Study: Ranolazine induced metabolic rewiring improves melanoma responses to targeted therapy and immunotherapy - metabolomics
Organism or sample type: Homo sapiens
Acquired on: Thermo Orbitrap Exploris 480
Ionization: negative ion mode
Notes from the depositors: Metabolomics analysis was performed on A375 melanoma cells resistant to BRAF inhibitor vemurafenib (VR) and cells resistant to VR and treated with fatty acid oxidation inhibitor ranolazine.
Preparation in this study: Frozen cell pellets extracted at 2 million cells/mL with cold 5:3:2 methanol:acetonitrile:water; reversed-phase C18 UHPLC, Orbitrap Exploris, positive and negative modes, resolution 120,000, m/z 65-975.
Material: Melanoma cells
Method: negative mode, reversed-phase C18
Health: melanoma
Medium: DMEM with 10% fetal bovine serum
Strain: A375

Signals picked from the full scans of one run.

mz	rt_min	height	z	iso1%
283.228	2.37	2.3e5	-	-
68.996	2.37	1.2e5	-	-
521.397	2.37	7.5e4	-	-
229.108	2.37	6.6e4	-	-
168.034	2.37	5.7e4	-	-
352.202	2.38	2.2e5	-	-
285.244	2.38	1.5e5	-	-
137.987	2.38	9.1e4	-	-
413.231	2.38	9.1e4	-	-
97.947	2.38	7.0e4	-	-
417.172	2.38	5.6e4	-	-
180.034	2.38	3.0e5	-	-
403.270	2.38	2.1e5	-	-
413.291	2.38	1.1e5	-	-
743.487	2.38	1.0e5	1	70
429.244	2.38	6.1e4	-	-
91.058	2.38	2.9e5	-	-
534.355	2.38	1.9e5	-	-
427.306	2.38	1.7e5	-	-
389.255	2.38	1.5e5	-	-
379.244	2.38	1.0e5	-	-
392.292	2.38	9.3e4	-	-
368.219	2.38	8.0e4	-	-
121.944	2.38	7.8e4	-	-
100.838	2.38	7.5e4	-	-
119.035	2.38	6.6e4	-	-
287.114	2.38	6.4e4	-	-
451.325	2.38	6.1e4	-	-
733.486	2.38	6.1e4	-	-
106.041	2.39	3.2e5	-	-
831.503	2.39	1.4e5	-	-
91.170	2.39	1.1e5	-	-
723.498	2.39	5.9e4	-	-
769.503	2.39	2.2e5	1	50
257.212	2.39	1.2e5	-	-
355.286	2.39	7.4e4	-	-
653.459	2.39	7.3e4	-	-
422.303	2.39	6.5e4	-	-
746.169	2.39	6.4e4	-	-
528.273	2.40	1.9e5	-	-
327.254	2.40	1.5e5	-	-
311.259	2.40	1.2e5	-	-
387.294	2.40	8.4e4	-	-
418.271	2.40	7.9e4	-	-
536.283	2.40	6.4e4	-	-
343.177	2.40	5.5e4	-	-
99.926	2.40	1.8e5	-	-
297.280	2.40	1.1e5	-	-
455.276	2.40	9.1e4	-	-
375.315	2.40	7.6e4	-	-
674.485	2.40	7.3e4	-	-
468.136	2.40	6.6e4	-	-
418.289	2.41	3.1e5	-	-
173.046	2.41	2.7e5	-	-
409.254	2.41	2.7e5	1	21
599.508	2.41	1.6e5	1	47
388.155	2.41	1.4e5	-	-
408.260	2.41	1.2e5	-	-
575.417	2.41	7.7e4	-	-
168.034	2.41	7.1e4	-	-
149.995	2.41	7.0e4	-	-
450.271	2.41	9.9e4	-	-
221.082	2.41	6.8e4	-	-
100.004	2.41	6.4e4	-	-
345.168	2.41	5.9e4	-	-
433.308	2.41	5.4e4	-	-
259.119	2.41	5.1e4	-	-
295.228	2.42	1.8e5	-	-
196.029	2.42	1.3e5	-	-
845.535	2.42	1.3e5	1	40
92.928	2.42	7.0e4	-	-
104.954	2.42	5.2e4	-	-
315.254	2.42	3.1e5	-	-
311.296	2.42	1.9e5	1	30
375.278	2.42	1.8e5	-	-
97.328	2.42	1.5e5	-	-
785.670	2.42	1.1e5	1	63
641.591	2.42	1.1e5	-	-
821.647	2.42	7.6e4	-	-
93.824	2.42	6.7e4	-	-
213.150	2.42	6.5e4	-	-
612.331	2.42	6.4e4	-	-
369.265	2.42	5.4e4	-	-
231.087	2.42	5.2e4	-	-
299.223	2.42	1.6e5	-	-
434.276	2.43	2.9e5	-	-
359.244	2.43	1.3e5	-	-
903.598	2.43	9.5e4	-	-
134.865	2.43	8.3e4	-	-
97.328	2.44	1.3e5	-	-
406.308	2.44	5.8e4	-	-
273.098	2.44	5.2e4	-	-
505.375	2.44	3.6e5	1	28
98.171	2.44	3.5e5	-	-
545.264	2.44	6.5e4	-	-
299.259	2.45	5.7e5	1	18
95.280	2.45	3.3e5	-	-
182.989	2.45	2.0e5	-	-
281.173	2.45	1.5e5	-	-
673.563	2.45	1.3e5	-	-
607.443	2.45	1.3e5	-	-
95.392	2.45	1.3e5	-	-
277.184	2.45	6.1e4	-	-
389.335	2.45	6.0e4	-	-
279.164	2.45	5.2e4	-	-
98.283	2.45	4.0e5	-	-
331.213	2.45	3.8e5	1	24
180.034	2.45	3.4e5	-	-
345.228	2.45	2.1e5	-	-
449.276	2.45	9.6e4	-	-
463.291	2.45	8.3e4	-	-
939.522	2.45	6.8e4	-	-
425.327	2.45	6.0e4	-	-
85.030	2.45	5.8e4	-	-
243.124	2.45	5.6e4	-	-
317.197	2.46	4.7e5	1	22
243.160	2.46	6.6e4	-	-
119.933	2.46	5.4e4	-	-
303.181	2.46	6.5e5	1	14
80.917	2.46	8.0e4	-	-
439.247	2.46	7.3e4	-	-
111.000	2.46	6.7e4	-	-
220.886	2.46	6.4e4	-	-
298.247	2.47	1.4e5	-	-
98.394	2.47	1.3e5	-	-
403.270	2.47	1.2e5	-	-
693.471	2.47	5.5e4	-	-
877.580	2.47	5.5e4	-	-
795.518	2.47	3.5e5	1	61
367.285	2.47	1.6e5	1	31
951.521	2.47	7.0e4	-	-
158.912	2.47	6.5e4	-	-
554.289	2.47	5.5e4	-	-
557.334	2.47	5.4e4	-	-
93.824	2.47	5.3e4	-	-
289.166	2.47	7.2e5	-	-
366.218	2.47	2.0e5	-	-
627.539	2.47	6.9e4	-	-
539.326	2.47	5.9e4	-	-
301.166	2.47	5.4e4	-	-
821.534	2.48	6.5e5	1	53
106.041	2.48	2.4e5	-	-
965.537	2.48	1.0e5	-	-
129.092	2.48	9.6e4	-	-
427.306	2.48	5.6e4	-	-
241.108	2.48	5.4e4	-	-
275.150	2.49	6.0e5	1	15
719.487	2.49	3.9e5	1	54
375.278	2.49	1.3e5	-	-
375.309	2.49	1.1e5	-	-
227.401	2.49	3.2e5	-	-
143.108	2.49	1.5e5	-	-
269.212	2.50	3.6e5	1	23
341.270	2.50	1.9e5	-	-
555.481	2.50	1.0e5	-	-
113.024	2.50	8.1e4	-	-
225.186	2.50	2.9e5	-	-
369.301	2.50	2.3e5	-	-
452.295	2.50	6.3e4	-	-
87.009	2.51	4.3e5	-	-
429.286	2.51	1.8e5	-	-
285.244	2.51	6.5e4	-	-
279.164	2.51	6.0e4	-	-
131.990	2.51	5.9e4	-	-
261.134	2.51	4.8e5	-	-
219.175	2.51	1.4e5	-	-
797.534	2.51	2.0e5	1	45
781.488	2.51	1.8e5	1	71
862.554	2.51	1.6e5	-	-
375.277	2.51	1.6e5	-	-
97.328	2.51	1.6e5	-	-
526.203	2.51	1.4e5	-	-
507.191	2.51	1.3e5	-	-
785.670	2.51	1.1e5	-	-
679.546	2.51	1.1e5	-	-
200.986	2.51	1.0e5	-	-
538.378	2.51	1.0e5	-	-
285.207	2.51	7.3e4	-	-
287.994	2.51	7.2e4	-	-
674.485	2.51	7.0e4	-	-
450.297	2.51	6.5e4	-	-
93.824	2.51	6.4e4	-	-
229.144	2.51	6.4e4	-	-
101.062	2.51	5.9e4	-	-
271.228	2.52	4.5e5	1	21
593.373	2.52	4.0e5	-	-
895.534	2.52	2.3e5	1	68
89.723	2.52	9.1e4	-	-
93.001	2.52	7.7e4	-	-
680.478	2.52	7.4e4	-	-
445.336	2.52	5.8e4	-	-
341.167	2.52	5.4e4	-	-
543.482	2.52	4.2e5	-	-
71.014	2.52	1.6e5	-	-
257.103	2.52	8.6e4	-	-
112.955	2.52	5.8e4	-	-
186.114	2.52	5.7e4	-	-
451.325	2.52	5.3e4	-	-
213.150	2.52	5.2e4	-	-
168.989	2.53	8.2e4	-	-
723.497	2.53	5.9e4	-	-
218.852	2.53	5.2e4	-	-
247.119	2.53	2.1e5	-	-
845.518	2.53	1.1e5	-	-
301.217	2.54	1.2e5	-	-
201.958	2.54	1.0e5	-	-
135.971	2.54	9.6e4	-	-
103.004	2.54	9.5e4	-	-
389.293	2.54	4.2e5	-	-
92.614	2.54	2.4e5	-	-
97.328	2.54	1.3e5	-	-
92.725	2.54	1.0e5	-	-
468.136	2.54	8.4e4	-	-
389.337	2.54	7.9e4	-	-
126.965	2.54	7.6e4	-	-
786.672	2.54	6.8e4	-	-
137.892	2.54	6.7e4	-	-
535.349	2.54	5.8e4	-	-
429.214	2.55	4.1e5	-	-
239.060	2.55	3.7e5	-	-
589.336	2.55	2.4e5	-	-
437.291	2.55	1.5e5	-	-
223.028	2.55	1.3e5	-	-
398.258	2.55	1.2e5	-	-
375.278	2.55	1.1e5	-	-
103.040	2.55	1.1e5	-	-
413.246	2.55	1.0e5	-	-
271.119	2.55	8.6e4	-	-
387.275	2.55	7.8e4	-	-
539.326	2.55	7.0e4	-	-
449.328	2.55	6.8e4	-	-
459.351	2.55	6.3e4	-	-
390.330	2.55	6.1e4	-	-
933.444	2.55	5.8e4	-	-
159.067	2.55	6.6e5	-	-
227.399	2.55	4.1e5	-	-
185.083	2.55	2.4e5	-	-
145.051	2.55	2.3e5	-	-
187.062	2.55	1.7e5	-	-
131.035	2.55	9.7e4	-	-
423.275	2.55	9.0e4	-	-
201.077	2.55	8.0e4	-	-
472.258	2.55	7.2e4	-	-
779.571	2.55	7.1e4	-	-
240.059	2.55	5.3e4	-	-
613.560	2.56	1.8e5	-	-
536.283	2.56	8.3e4	-	-
255.088	2.56	7.9e4	-	-
557.479	2.56	7.9e4	-	-
515.282	2.56	7.4e4	-	-
257.139	2.56	7.2e4	-	-
113.024	2.56	6.1e4	-	-
598.370	2.56	5.8e4	-	-
242.176	2.56	5.7e4	-	-
587.339	2.56	5.3e5	-	-
515.432	2.56	2.8e5	-	-
215.092	2.56	1.4e5	-	-
627.539	2.56	1.3e5	1	60
612.386	2.56	1.1e5	-	-
821.647	2.56	9.2e4	-	-
185.118	2.56	8.3e4	-	-
229.108	2.56	6.5e4	-	-
621.458	2.56	6.0e4	-	-
179.056	2.56	5.6e4	-	-
543.481	2.56	6.2e5	1	33
441.263	2.56	3.4e5	1	26
399.252	2.56	2.0e5	-	-
99.926	2.56	1.8e5	-	-
285.243	2.56	1.3e5	-	-
569.329	2.56	1.1e5	-	-
233.103	2.56	1.0e5	-	-
521.387	2.56	9.4e4	-	-
580.360	2.56	9.2e4	-	-
563.249	2.56	8.9e4	-	-
168.034	2.56	8.3e4	-	-
590.339	2.56	7.8e4	-	-
585.510	2.56	7.5e4	-	-
126.905	2.56	7.2e4	-	-
149.995	2.56	7.1e4	-	-
143.035	2.56	7.0e4	-	-
759.502	2.56	5.7e4	-	-
173.046	2.57	2.7e5	-	-
383.317	2.57	1.2e5	-	-
773.527	2.57	1.2e5	-	-
481.302	2.57	9.2e4	-	-
82.954	2.57	8.3e4	-	-
585.361	2.57	7.1e4	-	-
279.127	2.57	7.0e4	-	-
641.573	2.57	6.8e4	-	-
339.290	2.57	4.0e5	1	29
461.203	2.57	2.0e5	-	-
704.569	2.57	1.6e5	-	-
298.247	2.57	1.5e5	-	-
366.218	2.57	1.5e5	-	-
129.019	2.57	1.3e5	-	-
867.539	2.57	1.3e5	-	-
393.296	2.57	1.1e5	-	-
618.485	2.57	8.5e4	-	-
119.035	2.57	6.9e4	-	-
199.134	2.57	6.5e4	-	-
427.182	2.57	6.3e4	-	-
273.098	2.57	6.3e4	-	-
229.145	2.57	6.0e4	-	-
461.349	2.57	5.7e4	-	-
367.244	2.57	5.6e4	-	-
590.267	2.57	5.2e4	-	-
129.092	2.58	6.0e4	-	-
495.318	2.58	5.7e4	-	-
187.098	2.58	1.1e5	-	-
344.175	2.58	5.8e4	-	-
431.302	2.59	1.0e5	-	-
443.302	2.59	9.6e4	-	-
459.333	2.59	6.9e4	-	-
223.020	2.59	6.4e4	-	-
401.141	2.59	6.1e4	-	-
389.296	2.60	1.7e5	-	-
277.217	2.60	1.1e5	-	-
134.047	2.60	5.8e4	-	-
450.297	2.60	5.7e4	-	-
142.020	2.60	9.9e4	-	-
655.422	2.60	5.7e4	-	-
898.553	2.61	3.8e5	1	27
821.535	2.61	3.5e5	1	52
659.529	2.61	7.4e4	-	-
847.550	2.61	5.7e4	-	-
327.233	2.62	6.5e5	1	29
171.103	2.62	3.5e5	-	-
239.202	2.62	1.4e5	-	-
143.991	2.62	1.4e5	-	-
733.503	2.62	8.3e4	-	-
699.497	2.62	6.5e4	-	-
797.534	2.62	1.6e5	-	-
355.285	2.62	1.1e5	-	-
283.228	2.62	9.5e4	-	-
387.275	2.62	6.0e4	-	-
897.550	2.63	7.1e5	-	-
429.213	2.63	3.7e5	-	-
759.519	2.63	2.6e5	-	-
392.317	2.63	1.3e5	-	-
705.572	2.63	9.5e4	-	-
419.320	2.63	8.2e4	-	-
670.300	2.63	8.2e4	-	-
507.191	2.63	7.2e4	-	-
734.506	2.63	6.4e4	-	-
96.838	2.63	5.5e4	-	-
372.294	2.63	5.2e4	-	-
171.067	2.63	3.9e5	-	-
201.957	2.63	1.1e5	-	-
549.290	2.63	9.6e4	-	-
369.259	2.63	8.2e4	-	-
273.134	2.63	6.5e4	-	-
655.456	2.63	5.4e4	-	-
798.537	2.64	6.5e4	-	-
473.403	2.64	5.4e4	-	-
784.513	2.64	5.4e4	-	-
760.523	2.64	1.3e5	-	-
114.020	2.64	1.1e5	-	-
300.263	2.64	6.7e4	-	-
389.326	2.65	3.1e5	1	19
330.292	2.65	9.1e4	-	-
445.336	2.65	6.7e4	-	-
481.302	2.65	6.5e4	-	-
115.051	2.65	6.4e4	-	-
159.939	2.65	3.3e5	-	-
97.328	2.65	1.5e5	-	-
196.028	2.65	1.3e5	-	-
487.401	2.65	9.4e4	-	-
761.954	2.65	8.2e4	-	-
377.273	2.65	6.2e4	-	-
571.513	2.65	5.9e4	-	-
93.824	2.65	5.8e4	-	-
253.217	2.65	5.8e4	-	-
185.155	2.65	5.7e4	-	-
616.356	2.65	5.5e4	-	-
85.029	2.65	5.5e4	-	-
112.955	2.65	5.2e4	-	-
227.400	2.65	3.5e5	-	-
311.296	2.65	1.4e5	-	-
78.919	2.65	8.0e4	-	-
327.254	2.65	7.6e4	-	-
160.911	2.65	7.5e4	-	-
174.887	2.65	7.2e4	-	-
111.000	2.65	5.9e4	-	-
145.052	2.66	6.0e5	-	-
66.010	2.66	1.9e5	-	-
84.009	2.66	9.8e4	-	-
121.944	2.66	6.8e4	-	-
116.035	2.66	5.2e4	-	-
823.550	2.68	9.9e4	-	-
285.244	2.68	1.4e5	-	-
596.348	2.68	1.2e5	-	-
653.459	2.68	1.1e5	-	-
824.553	2.68	8.9e4	-	-
614.563	2.68	8.8e4	-	-
95.504	2.68	8.1e4	-	-
213.077	2.68	6.4e4	-	-
390.329	2.68	6.3e4	-	-
598.370	2.68	6.1e4	-	-
570.331	2.68	5.3e4	-	-
135.895	2.69	3.5e5	-	-
